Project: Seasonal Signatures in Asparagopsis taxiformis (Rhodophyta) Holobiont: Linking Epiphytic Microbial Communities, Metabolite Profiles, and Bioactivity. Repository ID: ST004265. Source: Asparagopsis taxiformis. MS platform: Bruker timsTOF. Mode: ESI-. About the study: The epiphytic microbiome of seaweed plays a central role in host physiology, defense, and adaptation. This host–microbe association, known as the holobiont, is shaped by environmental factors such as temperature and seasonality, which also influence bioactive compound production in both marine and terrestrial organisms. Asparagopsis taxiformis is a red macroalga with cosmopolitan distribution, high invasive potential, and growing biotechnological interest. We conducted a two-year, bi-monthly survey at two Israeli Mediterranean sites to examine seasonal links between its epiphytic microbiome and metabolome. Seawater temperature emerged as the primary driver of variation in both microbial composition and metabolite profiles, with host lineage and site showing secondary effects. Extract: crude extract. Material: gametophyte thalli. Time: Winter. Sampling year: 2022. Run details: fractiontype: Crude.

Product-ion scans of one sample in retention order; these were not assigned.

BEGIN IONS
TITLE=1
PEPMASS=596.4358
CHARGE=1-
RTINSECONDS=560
269.2491 6
533.3493 7
535.3215 3
535.3461 4
596.4360 100
END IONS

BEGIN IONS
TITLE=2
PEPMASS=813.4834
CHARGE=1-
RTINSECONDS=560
126.9056 31
255.2310 10
281.2480 13
491.3195 5
813.4824 100
END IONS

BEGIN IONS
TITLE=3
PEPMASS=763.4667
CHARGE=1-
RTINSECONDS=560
126.9053 5
763.4675 100
END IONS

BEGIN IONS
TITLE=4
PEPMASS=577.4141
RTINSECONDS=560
126.9040 13
229.1803 10
243.1959 100
244.1979 15
257.2090 13
333.2119 13
334.2082 6
575.4556 11
577.4158 24
END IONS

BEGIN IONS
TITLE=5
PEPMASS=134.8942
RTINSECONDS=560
134.8950 100
END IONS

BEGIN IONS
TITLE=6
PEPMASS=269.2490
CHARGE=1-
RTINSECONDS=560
269.2497 100
END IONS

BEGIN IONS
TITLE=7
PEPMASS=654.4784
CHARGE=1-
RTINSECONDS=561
126.9060 22
223.1680 7
272.2579 5
328.9796 7
508.4932 5
596.4225 6
654.4785 100
END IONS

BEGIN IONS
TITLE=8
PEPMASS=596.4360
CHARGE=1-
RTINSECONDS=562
126.9052 9
233.8614 5
269.2500 10
533.3561 15
534.3536 12
596.4359 100
END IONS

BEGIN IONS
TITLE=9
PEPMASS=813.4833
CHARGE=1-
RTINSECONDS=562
126.9065 19
255.2253 18
255.2328 16
281.2485 26
491.3250 14
755.5596 8
813.4810 100
END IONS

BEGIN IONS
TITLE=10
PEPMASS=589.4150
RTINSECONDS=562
126.9049 57
239.2040 24
240.2047 14
255.1974 67
255.2324 23
256.2345 25
257.2131 15
282.2585 12
321.1758 17
349.2052 26
350.2145 13
589.4166 100
END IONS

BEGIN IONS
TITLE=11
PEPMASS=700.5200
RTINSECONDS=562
126.9052 18
135.0783 12
312.2931 33
456.2744 10
641.1669 11
641.5754 81
641.6313 9
642.5751 46
655.4250 20
700.5175 100
END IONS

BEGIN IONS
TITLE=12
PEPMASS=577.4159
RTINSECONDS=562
126.9052 23
243.1981 100
244.2005 12
257.2130 25
269.2494 10
333.2075 8
334.2162 11
335.1889 10
577.4127 13
END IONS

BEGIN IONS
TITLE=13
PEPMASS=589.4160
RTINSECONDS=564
112.9851 22
126.9057 52
239.1972 28
255.1994 26
255.2314 43
256.2365 26
281.2497 24
333.2038 23
349.2052 72
350.2087 21
534.3527 15
589.4158 100
END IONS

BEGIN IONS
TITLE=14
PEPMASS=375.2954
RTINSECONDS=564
281.2448 100
END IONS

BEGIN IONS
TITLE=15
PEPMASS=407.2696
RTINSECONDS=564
126.9055 13
389.2588 100
390.2563 31
407.2656 27
END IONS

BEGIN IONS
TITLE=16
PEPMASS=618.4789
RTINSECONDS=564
126.9042 100
363.1854 91
364.1891 45
531.3751 83
532.3755 61
601.4507 98
602.4537 70
618.4782 65
END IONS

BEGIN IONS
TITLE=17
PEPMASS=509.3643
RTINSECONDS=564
363.1814 100
END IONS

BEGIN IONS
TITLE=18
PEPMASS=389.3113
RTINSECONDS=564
329.2860 100
330.2933 46
END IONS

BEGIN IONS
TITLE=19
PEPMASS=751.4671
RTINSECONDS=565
126.9046 100
751.4655 52
END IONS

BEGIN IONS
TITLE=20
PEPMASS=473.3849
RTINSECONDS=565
457.3531 13
473.3850 100
END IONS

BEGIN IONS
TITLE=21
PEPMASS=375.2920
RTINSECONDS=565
329.2900 100
END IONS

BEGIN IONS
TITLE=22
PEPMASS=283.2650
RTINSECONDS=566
282.2512 58
283.2537 23
283.2651 100
END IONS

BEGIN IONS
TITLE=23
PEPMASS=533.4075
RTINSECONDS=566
126.9054 24
219.0867 5
473.3841 100
474.3889 42
475.3900 8
END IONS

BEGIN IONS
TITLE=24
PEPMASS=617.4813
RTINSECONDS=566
126.9057 100
283.2596 22
363.1823 85
364.1830 28
531.3740 73
532.3759 38
601.4512 62
602.4558 31
617.4784 33
END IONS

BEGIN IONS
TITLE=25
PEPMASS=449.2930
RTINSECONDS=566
363.1872 98
364.1872 40
405.2864 42
433.2620 100
END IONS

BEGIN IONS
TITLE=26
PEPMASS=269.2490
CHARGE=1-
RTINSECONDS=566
269.2482 100
END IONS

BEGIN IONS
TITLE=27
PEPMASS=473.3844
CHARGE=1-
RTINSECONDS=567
219.0872 25
473.3837 100
END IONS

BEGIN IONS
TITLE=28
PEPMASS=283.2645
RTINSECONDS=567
279.6644 31
283.2640 100
END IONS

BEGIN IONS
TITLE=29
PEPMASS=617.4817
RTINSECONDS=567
126.9046 49
283.2652 27
284.2637 24
363.1854 51
531.3695 100
532.3757 60
601.4540 46
602.4503 57
603.4639 24
END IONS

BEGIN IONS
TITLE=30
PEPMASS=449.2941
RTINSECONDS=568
363.1678 27
363.1846 100
364.1884 42
433.2614 43
END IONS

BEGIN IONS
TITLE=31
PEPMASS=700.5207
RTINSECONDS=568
126.9046 26
312.2917 22
313.2940 24
476.2705 9
641.5732 100
642.5772 21
700.5204 58
END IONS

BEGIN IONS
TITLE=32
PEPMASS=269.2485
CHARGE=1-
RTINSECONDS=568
269.2493 100
END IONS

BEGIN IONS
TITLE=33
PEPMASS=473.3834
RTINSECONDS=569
473.3210 21
473.3860 100
END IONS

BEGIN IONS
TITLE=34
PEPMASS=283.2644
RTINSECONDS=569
239.0753 15
283.2646 100
END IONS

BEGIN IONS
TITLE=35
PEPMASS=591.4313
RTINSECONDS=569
126.9056 83
161.0982 7
257.2122 100
258.2157 15
333.2120 9
349.2029 9
591.4318 24
END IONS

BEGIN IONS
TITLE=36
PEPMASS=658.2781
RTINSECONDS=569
126.9048 100
END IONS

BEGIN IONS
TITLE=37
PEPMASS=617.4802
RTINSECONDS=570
126.9051 100
362.8037 16
363.1854 77
531.3672 73
532.3660 22
533.3709 18
601.4499 73
602.4363 17
602.4565 19
617.4837 26
END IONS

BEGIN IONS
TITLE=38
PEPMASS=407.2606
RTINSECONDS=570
118.1450 22
389.2540 100
390.2552 65
407.2658 65
END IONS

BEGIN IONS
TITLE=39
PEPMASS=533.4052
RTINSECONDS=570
126.9055 22
421.2000 4
473.3853 100
474.3884 44
475.3866 21
487.3578 7
END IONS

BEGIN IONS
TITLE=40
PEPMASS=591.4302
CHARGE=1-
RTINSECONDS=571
112.9837 8
126.9045 58
157.9832 8
161.1005 10
241.2174 20
257.2122 89
258.2151 14
333.2122 7
349.2045 38
533.3517 13
589.4124 10
591.4288 100
END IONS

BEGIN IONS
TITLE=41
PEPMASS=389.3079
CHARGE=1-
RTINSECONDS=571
329.2904 100
END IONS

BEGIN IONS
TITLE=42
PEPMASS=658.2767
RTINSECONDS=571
126.9050 100
END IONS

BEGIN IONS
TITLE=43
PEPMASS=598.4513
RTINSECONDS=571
126.9058 30
269.2503 100
270.2514 16
533.3503 35
534.3497 12
535.3503 22
596.4362 17
598.4505 81
END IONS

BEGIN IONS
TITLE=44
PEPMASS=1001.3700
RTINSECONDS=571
126.9044 73
591.4312 16
1001.3636 100
END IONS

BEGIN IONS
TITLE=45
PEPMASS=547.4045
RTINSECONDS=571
213.1861 72
214.1907 17
227.2015 100
319.1943 19
547.4025 35
END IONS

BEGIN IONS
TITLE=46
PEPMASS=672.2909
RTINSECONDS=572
126.9043 100
284.2586 47
END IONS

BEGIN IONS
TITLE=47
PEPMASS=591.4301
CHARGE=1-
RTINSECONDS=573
126.9042 21
161.0945 8
241.2186 16
257.2128 34
333.2105 6
349.2083 33
533.3544 12
591.4326 100
END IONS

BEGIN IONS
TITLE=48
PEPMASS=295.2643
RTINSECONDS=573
295.2640 100
END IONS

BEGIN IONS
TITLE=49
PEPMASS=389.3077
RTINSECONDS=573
329.2954 100
END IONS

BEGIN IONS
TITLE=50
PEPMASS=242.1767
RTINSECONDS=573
224.1657 100
242.1730 69
END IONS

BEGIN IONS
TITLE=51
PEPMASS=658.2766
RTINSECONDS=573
126.9051 100
593.3207 12
656.4548 15
END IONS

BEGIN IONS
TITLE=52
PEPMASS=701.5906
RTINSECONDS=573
126.9045 9
312.2925 41
641.5714 100
642.5752 57
643.5745 17
END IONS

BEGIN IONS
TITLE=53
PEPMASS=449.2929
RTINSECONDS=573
363.1850 100
364.1855 21
405.2876 21
433.2617 71
434.2570 17
434.2660 20
END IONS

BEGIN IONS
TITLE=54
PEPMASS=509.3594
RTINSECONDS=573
363.1843 100
END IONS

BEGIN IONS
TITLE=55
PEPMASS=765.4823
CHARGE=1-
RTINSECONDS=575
765.4824 100
END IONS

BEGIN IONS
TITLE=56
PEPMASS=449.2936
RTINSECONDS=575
363.1831 100
364.1896 12
433.2631 60
434.2596 20
END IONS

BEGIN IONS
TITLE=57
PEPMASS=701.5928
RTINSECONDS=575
126.9034 6
198.1177 6
312.2923 26
313.2931 11
436.2608 6
477.2768 7
516.2875 6
580.2739 9
641.5739 100
642.5738 67
643.5762 30
END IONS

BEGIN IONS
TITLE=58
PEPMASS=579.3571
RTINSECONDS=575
533.3509 100
END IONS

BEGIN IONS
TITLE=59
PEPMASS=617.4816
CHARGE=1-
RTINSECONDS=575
285.2717 12
363.1858 100
364.1819 25
531.3682 67
532.3719 26
601.4488 59
602.4549 26
603.4528 24
617.4865 18
END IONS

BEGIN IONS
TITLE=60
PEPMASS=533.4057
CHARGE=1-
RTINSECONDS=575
126.9052 9
473.3386 3
473.3852 100
474.3884 35
475.3844 4
END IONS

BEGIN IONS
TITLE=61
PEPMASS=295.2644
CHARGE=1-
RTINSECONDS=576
295.2646 100
END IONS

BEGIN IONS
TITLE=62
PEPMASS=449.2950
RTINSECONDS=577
363.1861 100
364.1860 51
365.1836 10
433.2638 26
434.2667 13
END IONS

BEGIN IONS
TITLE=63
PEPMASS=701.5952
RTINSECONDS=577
255.2297 8
312.2921 27
313.2957 6
411.2892 6
436.2597 6
516.2884 9
641.5726 100
642.5750 34
643.5703 16
END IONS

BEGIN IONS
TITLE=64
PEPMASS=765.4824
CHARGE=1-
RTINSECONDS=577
225.0081 1
765.4825 100
END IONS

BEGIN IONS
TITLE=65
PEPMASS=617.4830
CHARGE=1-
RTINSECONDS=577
126.9010 19
345.1772 17
363.1851 98
364.1882 47
531.3713 100
532.3733 36
533.3790 17
601.4497 94
602.4569 48
603.4376 17
603.4534 17
617.4890 27
END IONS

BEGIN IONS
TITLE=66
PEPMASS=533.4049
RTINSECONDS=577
126.9052 6
473.3851 100
474.3882 45
475.3874 7
END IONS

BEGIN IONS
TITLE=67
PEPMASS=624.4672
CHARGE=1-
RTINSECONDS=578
126.9054 8
295.2654 49
490.1197 4
624.4673 100
END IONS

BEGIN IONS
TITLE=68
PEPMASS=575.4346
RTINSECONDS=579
239.2037 24
240.2068 32
241.2171 48
333.2109 64
334.2120 13
575.4343 100
END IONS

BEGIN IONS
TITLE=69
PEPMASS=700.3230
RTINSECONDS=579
305.0005 8
306.0002 6
312.2883 51
313.2939 15
476.2762 12
496.2797 7
516.2843 10
517.2910 10
521.6896 6
540.2707 8
585.5799 6
641.5734 100
642.5775 30
END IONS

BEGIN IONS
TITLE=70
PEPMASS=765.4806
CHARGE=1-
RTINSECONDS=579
225.0075 1
765.4817 100
END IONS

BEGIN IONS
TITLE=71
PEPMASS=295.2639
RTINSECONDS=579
295.2645 100
END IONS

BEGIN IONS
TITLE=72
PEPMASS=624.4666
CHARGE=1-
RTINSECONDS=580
126.9044 2
236.1044 1
295.2653 18
296.2704 1
474.3128 1
490.2467 1
624.4665 100
END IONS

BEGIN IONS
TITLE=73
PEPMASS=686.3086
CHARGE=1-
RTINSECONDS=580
126.9045 24
134.8942 25
304.9988 14
312.2921 33
313.2984 17
641.5759 100
642.5595 22
642.5767 44
651.4978 21
END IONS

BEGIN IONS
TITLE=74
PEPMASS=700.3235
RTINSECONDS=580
312.2919 48
313.2914 13
436.2669 6
456.2735 11
476.2786 16
477.2760 9
496.2816 18
516.2937 10
517.2888 6
641.5735 100
642.5731 40
643.5749 5
END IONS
